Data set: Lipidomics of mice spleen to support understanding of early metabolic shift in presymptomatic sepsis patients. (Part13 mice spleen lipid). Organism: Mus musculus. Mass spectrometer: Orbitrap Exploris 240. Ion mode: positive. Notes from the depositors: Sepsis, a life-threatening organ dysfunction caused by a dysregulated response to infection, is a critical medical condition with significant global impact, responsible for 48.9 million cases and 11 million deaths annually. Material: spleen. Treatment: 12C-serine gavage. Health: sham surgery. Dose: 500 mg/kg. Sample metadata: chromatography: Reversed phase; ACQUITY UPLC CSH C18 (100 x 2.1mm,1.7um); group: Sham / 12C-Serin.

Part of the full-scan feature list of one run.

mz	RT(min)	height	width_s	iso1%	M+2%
1041.245	14.52	2.4e6	4	96	68
1040.244	14.52	2.2e6	4	-	-
1350.430	14.52	4.3e5	4	-	-
1290.187	14.52	4.0e5	3	97	-
1234.362	14.53	2.4e6	3	102	89
1352.432	14.53	5.9e5	4	62	37
1429.350	14.53	5.8e5	4	-	-
1100.306	14.53	5.3e5	4	103	77
1313.304	14.53	4.8e5	10	-	-
1287.190	14.53	4.6e5	5	108	-
1301.362	14.53	4.0e5	3	-	-
592.676	14.54	2.8e6	3	54	-
1294.285	14.54	1.0e6	11	120	-
1250.233	14.54	6.2e5	10	-	-
1225.340	14.54	3.9e5	4	-	-
962.322	14.56	1.9e6	3	94	95
1262.388	14.56	1.4e6	4	112	-
656.583	14.56	8.1e5	7	-	-
1342.273	14.56	6.5e5	5	-	-
1289.188	14.56	5.2e5	8	-	-
1349.156	14.56	4.5e5	3	-	-
1340.276	14.56	3.9e5	4	-	-
224.128	14.56	3.8e5	5	-	-
1361.307	14.57	1.6e6	10	51	-
650.645	14.57	1.6e6	5	-	-
1370.282	14.57	1.0e6	5	85	58
672.626	14.57	8.2e5	3	-	-
1368.278	14.57	7.8e5	5	-	-
1402.244	14.58	9.4e5	8	-	-
1251.232	14.58	7.2e5	16	79	-
687.553	14.58	4.1e5	5	-	-
708.513	14.58	4.0e5	12	-	-
1457.306	14.58	4.0e5	9	-	-
1356.316	14.59	3.6e6	17	113	-
355.070	14.59	1.6e6	3	-	-
1111.289	14.59	1.5e6	4	88	97
1431.378	14.59	1.3e6	3	-	-
845.278	14.59	1.2e6	3	85	60
682.599	14.59	1.1e6	4	-	-
268.979	14.59	1.1e6	3	-	-
